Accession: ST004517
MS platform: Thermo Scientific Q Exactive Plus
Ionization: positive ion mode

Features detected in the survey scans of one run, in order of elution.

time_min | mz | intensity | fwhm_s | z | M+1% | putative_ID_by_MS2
0.85 | 137.0457 | 6.1e7 | 2 | 1 | 5 |
0.85 | 131.0895 | 5.7e7 | 3 | 1 | 6 |
0.85 | 133.0316 | 4.7e7 | 2 | 1 | 5 |
0.85 | 204.0865 | 4.1e7 | 3 | 1 | 8 | C8H14NO5+
0.85 | 165.0545 | 3.9e7 | 2 | 1 | 8 |
0.85 | 136.0756 | 3.8e7 | 2 | 1 | 8 | C8H10NO+
0.85 | 187.1075 | 2.9e7 | 3 | - | - |
0.85 | 217.1182 | 2.6e7 | 3 | - | - |
0.85 | 153.0406 | 2.4e7 | 2 | - | - |
0.85 | 173.0920 | 2.0e7 | 3 | - | - |
0.85 | 231.0974 | 1.9e7 | 3 | - | - |
0.85 | 203.1024 | 1.7e7 | 3 | - | - |
0.85 | 230.1134 | 1.6e7 | 3 | - | - |
0.85 | 203.1389 | 1.4e7 | 3 | 1 | 7 |
0.85 | 113.0344 | 1.2e7 | 3 | - | - |
0.85 | 186.0871 | 1.2e7 | 3 | 1 | 7 | C7H12N3O3+
0.85 | 123.0439 | 1.2e7 | 3 | - | - |
0.85 | 241.1544 | 1.2e7 | 2 | - | - |
0.85 | 245.1131 | 1.1e7 | 3 | - | - |
0.85 | 104.0527 | 1.1e7 | 2 | - | - |
0.85 | 245.1494 | 1.1e7 | 2 | 1 | 12 |
0.85 | 227.1388 | 1.1e7 | 3 | - | - |
0.85 | 213.1232 | 1.1e7 | 3 | - | - |
0.85 | 305.1340 | 9.3e6 | 3 | - | - |
0.85 | 159.1491 | 9.0e6 | 2 | - | - |
0.85 | 174.0760 | 8.5e6 | 3 | - | - |
0.85 | 244.1290 | 8.0e6 | 3 | - | - |
0.85 | 219.1338 | 8.0e6 | 3 | - | - |
0.85 | 218.1022 | 7.9e6 | 3 | - | - |
0.85 | 186.1123 | 7.6e6 | 2 | - | - |
0.85 | 119.0490 | 7.3e6 | 2 | - | - |
0.85 | 248.1127 | 6.7e6 | 3 | 1 | 12 |
0.85 | 247.1287 | 6.7e6 | 3 | - | - |
0.85 | 347.1445 | 6.7e6 | 2 | - | - |
0.85 | 186.0759 | 6.3e6 | 4 | - | - |
0.85 | 95.0603 | 6.2e6 | 3 | - | - |
0.85 | 147.0439 | 6.1e6 | 2 | - | - |
0.85 | 288.1914 | 5.8e6 | 2 | - | - |
0.85 | 262.1283 | 5.5e6 | 2 | - | - |
0.85 | 231.1894 | 5.5e6 | 2 | - | - |
